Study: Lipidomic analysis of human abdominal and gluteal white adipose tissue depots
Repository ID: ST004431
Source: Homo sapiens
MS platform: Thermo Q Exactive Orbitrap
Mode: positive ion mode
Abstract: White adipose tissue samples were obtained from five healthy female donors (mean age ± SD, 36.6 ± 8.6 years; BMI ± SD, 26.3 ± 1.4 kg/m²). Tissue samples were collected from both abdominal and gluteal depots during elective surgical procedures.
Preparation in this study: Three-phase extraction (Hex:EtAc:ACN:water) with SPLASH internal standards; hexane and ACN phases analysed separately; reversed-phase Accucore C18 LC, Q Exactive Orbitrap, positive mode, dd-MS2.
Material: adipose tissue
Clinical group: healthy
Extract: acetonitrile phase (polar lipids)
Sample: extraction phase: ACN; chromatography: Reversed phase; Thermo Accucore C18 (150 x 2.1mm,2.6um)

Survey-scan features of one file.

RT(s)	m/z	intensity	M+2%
550	284.9106	5.5e4	-
552	924.2716	3.2e5	75
552	566.8900	2.2e5	-
552	556.8612	1.6e5	-
552	634.8773	1.3e5	-
552	764.5251	1.1e5	-
552	756.6277	6.2e4	-
552	505.3518	5.9e4	-
552	256.9625	5.7e4	-
552	507.1388	5.6e4	-
555	858.5268	3.0e5	-
555	738.5085	2.1e5	-
555	425.2156	1.7e5	-
555	372.0667	7.3e4	-
555	794.7242	5.4e4	-
558	715.5761	2.1e5	-
558	796.7396	8.0e4	-
558	429.2611	6.5e4	-
560	719.5706	1.7e5	-
560	794.5704	1.7e5	-
560	714.5438	1.5e5	-
560	652.5528	6.5e4	-
560	271.1905	5.7e4	-
563	766.5358	5.7e5	-
563	999.5169	5.4e5	-
563	771.5734	4.2e5	-
563	854.5699	2.7e5	-
563	740.5240	1.9e5	-
563	955.7584	1.7e5	-
563	610.5778	1.5e5	-
563	714.4700	1.2e5	-
563	449.3609	1.2e5	-
563	328.0819	1.0e5	-
563	530.4423	7.7e4	-
563	325.2015	6.9e4	-
563	325.2378	6.7e4	-
563	411.1726	6.6e4	-
563	680.5835	6.6e4	-
563	261.0928	6.3e4	-
563	587.5452	6.2e4	-
563	448.3511	5.9e4	-
566	558.4734	5.2e5	-
566	640.5881	4.4e5	-
566	383.3159	2.9e5	-
566	714.5078	1.6e5	-
566	838.7495	9.1e4	-
566	257.1904	7.6e4	-
566	376.2704	7.0e4	-
566	345.2642	6.8e4	-
568	592.4580	4.2e5	-
568	577.5197	1.9e5	-
568	433.3678	1.4e5	-
568	601.5241	1.2e5	-
568	415.3577	8.8e4	-
568	492.4052	7.4e4	-
568	724.6098	7.3e4	-
568	342.3737	7.0e4	-
568	315.2535	6.6e4	-
568	513.4197	6.4e4	-
568	308.2801	6.0e4	-
571	784.5113	5.4e5	-
571	806.4927	3.1e5	-
571	786.5440	2.5e5	-
571	299.2222	8.8e4	-
574	605.5050	4.0e5	-
574	590.5995	1.8e5	-
574	716.5568	1.6e5	-
576	834.5269	6.1e5	-
576	856.5086	2.9e5	-
576	410.8569	9.6e4	-
576	865.7697	8.0e4	-
576	493.1227	7.6e4	-
579	426.8422	8.4e4	-
579	377.3271	7.5e4	-
579	284.8701	7.0e4	-
579	251.0006	6.8e4	-
582	852.7973	1.0e5	-
584	793.5928	3.6e5	-
584	752.5590	3.1e5	-
584	862.6256	3.1e5	-
584	615.9579	1.2e5	-
584	613.5609	1.1e5	-
584	311.2578	9.3e4	-
587	779.5430	6.4e5	-
587	703.6263	5.8e5	-
587	889.5282	5.6e5	-
587	732.6221	5.0e5	-
587	805.0529	4.6e5	-
587	739.5966	3.6e5	-
587	703.4931	3.5e5	-
587	603.5354	3.0e5	-
587	898.5533	2.9e5	-
587	854.4887	2.8e5	-
587	778.0617	2.1e5	-
587	846.5419	1.9e5	-
587	340.3580	1.7e5	-
587	263.2375	1.6e5	-
587	922.4801	1.5e5	-
587	726.6248	1.3e5	-
587	314.2775	1.3e5	-
587	702.5373	1.1e5	-
587	867.7837	1.0e5	-
587	289.2741	1.0e5	-
587	712.6095	9.7e4	-
587	298.2462	9.6e4	-
590	748.5279	6.4e5	-
590	783.5137	5.1e5	-
590	861.5316	5.0e5	-
590	510.4886	4.6e5	-
590	744.4950	4.1e5	-
590	828.6151	2.7e5	-
590	929.5190	2.3e5	-
590	851.5037	1.2e5	-
590	853.5005	1.1e5	-
590	279.1804	9.5e4	-
590	421.3359	8.9e4	-
590	270.2793	7.7e4	-
590	269.1747	7.1e4	-
593	532.4705	4.4e5	-
593	732.4999	3.2e5	-
593	845.5061	1.7e5	-
593	849.7744	1.7e5	-
593	500.3956	9.6e4	-
593	551.5043	8.8e4	-
593	268.1993	8.6e4	-
595	385.3465	5.1e5	-
595	252.1891	9.6e4	-
595	862.7498	7.3e4	-
598	812.5548	5.7e5	-
598	754.5744	4.3e5	-
598	816.5923	4.3e5	-
598	518.4935	4.1e5	-
598	806.0612	2.1e5	-
601	792.5494	4.4e5	-
601	891.5457	3.6e5	-
601	768.0465	3.4e5	-
601	942.5427	2.1e5	-
601	933.5162	1.7e5	-
601	638.5719	1.7e5	-
601	750.5400	1.5e5	-
601	757.0531	1.4e5	-
601	767.0644	1.4e5	-
601	558.4368	1.3e5	-
601	520.5094	1.1e5	-
601	836.7338	1.0e5	-
603	838.5583	5.9e5	-
603	864.5166	4.3e5	-
603	522.5981	3.8e5	-
603	878.5199	3.7e5	-
603	900.5032	3.6e5	-
603	984.5130	3.4e5	-
603	815.0444	3.0e5	-
603	784.4870	2.5e5	-
603	1052.5018	1.9e5	-
603	923.4884	1.9e5	-
603	906.4990	1.7e5	-
603	342.3733	1.2e5	-
606	836.5438	4.9e5	-
606	690.5078	4.8e5	-
606	476.3298	1.3e5	-
606	362.2904	1.1e5	-
606	956.7598	1.1e5	-
606	439.3145	1.1e5	-
606	446.3485	1.0e5	-
606	341.2322	9.8e4	-
606	291.1954	9.6e4	-
609	776.5423	3.0e5	-
609	999.2923	2.9e5	-
609	820.5840	1.8e5	-
609	417.3017	1.4e5	-
609	674.4113	1.2e5	-
609	256.2635	9.8e4	-
609	408.2300	7.4e4	-
612	798.5893	1.4e5	-
612	328.0815	1.1e5	-
614	302.1445	1.2e5	-
614	385.2102	1.2e5	-
614	351.0995	1.1e5	-
614	552.1970	9.0e4	-
617	730.5728	3.0e5	-
617	764.5202	3.0e5	-
617	404.3011	1.1e5	-
617	736.5316	1.0e5	-
620	738.5058	6.2e5	-
620	792.4939	2.7e5	-
620	519.4391	1.8e5	-
620	394.3017	1.2e5	-
620	273.2622	1.1e5	-
620	820.7368	1.1e5	-
620	336.3108	1.0e5	-
620	514.4108	8.9e4	-
622	753.6707	5.8e5	-
622	770.5105	5.4e5	-
622	791.0798	5.1e5	-
622	911.5699	4.0e5	-
622	778.0739	3.9e5	-
622	531.4869	3.2e5	-
622	753.5227	3.0e5	-
622	822.6005	1.3e5	-
622	571.9309	1.3e5	-
622	862.7501	8.2e4	-
622	577.5198	8.1e4	-
622	486.3797	7.2e4	-
625	776.0977	5.6e5	-
625	860.5707	5.5e5	-
625	856.5432	4.7e5	-
625	751.6020	3.4e5	-
625	764.6041	2.2e5	-
625	834.5545	1.4e5	-
625	895.5466	1.4e5	-
625	257.1900	1.1e5	-
625	280.2354	9.3e4	-
625	356.2884	8.6e4	-
628	979.5579	1.4e5	-
630	712.5262	5.0e5	-
630	818.5671	2.3e5	-
630	363.2929	1.1e5	-
630	259.1326	1.1e5	-
630	531.4416	1.1e5	-
630	268.2119	8.9e4	-
630	414.1830	7.9e4	-
633	518.4572	6.4e5	-
633	369.3517	5.2e5	-
633	473.3992	4.5e5	-
633	379.9168	1.6e5	-
633	425.2149	1.4e5	-
633	682.3648	1.3e5	-
633	511.3551	1.2e5	-
633	551.5032	1.2e5	-
633	314.1473	1.1e5	-
633	437.8757	1.1e5	-
633	436.8712	1.1e5	-
633	294.2406	1.1e5	-
633	343.1315	1.1e5	-
633	442.3016	9.6e4	-
636	780.6324	6.3e5	-
636	739.5740	2.4e5	-
636	642.5315	1.7e5	-
636	556.8602	1.3e5	-
636	634.8770	1.3e5	-
636	336.1287	1.2e5	-
636	672.5412	1.2e5	-
636	324.2170	1.1e5	-
636	825.7739	1.1e5	-
636	836.7307	9.7e4	-
636	657.5873	9.2e4	-
636	890.7811	9.0e4	-
638	820.6208	4.2e5	-
638	799.6045	3.4e5	-
638	422.3264	1.2e5	-
641	561.4495	4.2e5	-
641	638.6098	2.2e5	-
641	858.5592	1.8e5	-
641	528.4994	1.3e5	-
641	862.4914	1.2e5	-
641	253.1800	1.1e5	-
641	587.5449	9.1e4	-
644	600.5206	6.0e5	-
644	794.5093	5.9e5	-
644	593.4183	5.7e5	-
644	900.5316	2.7e5	-
644	826.4497	2.2e5	-
644	383.3159	2.1e5	-
644	556.4947	1.5e5	-
644	511.4730	1.5e5	-
644	446.3483	9.9e4	-
644	304.1546	9.7e4	-
646	794.5673	6.4e5	-
646	721.5078	6.4e5	-
646	753.5425	5.4e5	-
646	731.4931	5.4e5	-
646	836.4794	4.3e5	-
646	668.6194	4.2e5	-
646	605.5508	3.1e5	-
646	607.3919	3.1e5	-
646	583.5121	2.0e5	-
646	904.4655	1.9e5	-
646	924.4947	1.7e5	-
646	1045.6526	1.6e5	-
649	856.5061	4.9e5	-
649	1075.7124	2.5e5	-
649	544.4223	1.2e5	-
652	856.5835	4.4e5	-
652	439.3150	1.4e5	-
652	299.2217	9.0e4	-
655	547.4721	1.8e5	-
655	860.5741	1.0e5	-
655	836.7307	8.6e4	-
657	587.4653	3.8e5	-
657	582.5104	2.4e5	-
657	533.4552	2.2e5	-
657	379.9170	1.4e5	-
657	351.0996	1.1e5	-
657	436.8713	9.9e4	-
657	634.8772	8.5e4	-
660	770.5100	3.8e5	-
660	608.5256	2.3e5	-
660	613.4812	2.2e5	-
660	659.2875	1.6e5	-
660	550.4168	1.2e5	-
660	442.3018	9.6e4	-
663	812.4789	4.8e5	-
663	834.5599	2.6e5	-
663	814.5720	1.9e5	-
663	571.4300	1.1e5	-
663	337.2736	8.6e4	-
665	824.5587	5.6e5	-
665	802.5728	2.0e5	-
665	358.3685	1.2e5	-
665	890.7829	1.1e5	-
665	345.2637	9.5e4	-
665	627.5385	9.4e4	-
665	587.5444	8.8e4	-
668	550.2180	4.6e5	-
668	775.0732	2.6e5	-
668	725.5596	2.6e5	-
668	731.5435	1.3e5	-
668	269.2477	1.2e5	-
668	825.7717	9.6e4	-
671	986.5283	3.4e5	-
671	816.5582	3.1e5	-
671	880.5362	2.6e5	-
671	902.5181	2.5e5	-
671	795.0695	2.3e5	-
671	761.4766	1.9e5	-
671	615.4575	1.7e5	-
671	598.5049	1.6e5	-
671	925.5027	1.2e5	-
671	373.2956	1.0e5	-
673	704.5586	6.2e5	-
673	634.5410	4.0e5	-
673	848.5581	3.8e5	-
673	858.5991	3.0e5	-
673	917.5587	2.3e5	-
673	908.5153	2.2e5	-
673	820.5811	1.7e5	-
673	362.2904	9.2e4	-
676	753.5607	3.5e5	-
676	296.2305	8.4e4	-
679	758.6019	2.3e5	-
679	546.4559	2.0e5	-
679	892.5284	1.5e5	-
679	439.3150	1.1e5	-
679	514.4108	9.0e4	-
681	639.4971	2.4e5	-
681	816.5874	1.9e5	-
681	783.6376	1.7e5	-
681	376.3064	1.4e5	-
681	820.7359	1.0e5	-
684	766.5357	6.2e5	-
687	818.6055	4.4e5	-
687	736.5281	2.0e5	-
687	613.4805	1.9e5	-
687	644.4952	1.3e5	-
687	804.5826	1.2e5	-
687	659.4812	9.2e4	-
689	866.5396	6.3e5	-
689	762.5021	4.0e5	-
689	809.6510	3.3e5	-
689	706.5734	2.6e5	-
689	365.2777	2.5e5	-
689	821.0855	1.8e5	-
689	928.5335	1.7e5	-
689	906.5519	1.6e5	-
689	255.1596	1.2e5	-
689	577.5186	1.1e5	-
689	341.2324	1.0e5	-
692	944.5591	6.2e5	-
692	786.5042	4.3e5	-
692	688.5269	2.4e5	-
692	550.6296	2.2e5	-
692	1012.5415	2.0e5	-
692	786.4826	1.7e5	-
692	627.5378	1.4e5	-
692	370.2952	1.0e5	-
692	640.3926	9.3e4	-
692	300.2022	8.8e4	-
695	537.3575	1.2e5	-
695	362.2907	1.0e5	-
698	839.6323	1.2e5	-
700	686.5588	1.9e5	-
700	314.2775	8.5e4	-
703	774.5449	4.9e5	-
703	796.5256	1.9e5	-
703	550.4174	1.2e5	-
703	294.2408	1.1e5	-
706	257.1902	9.2e4	-
706	417.3464	8.5e4	-
706	773.5469	8.0e4	-
706	306.8522	7.0e4	-
708	798.5401	4.8e5	-
708	758.6034	2.6e5	-
708	856.5077	2.0e5	-
708	844.6076	2.0e5	-
708	736.5274	1.8e5	-
708	642.5313	8.5e4	-
708	372.1364	8.3e4	-
708	710.5966	8.0e4	-
708	800.5542	7.6e4	-
711	565.3886	9.8e4	-
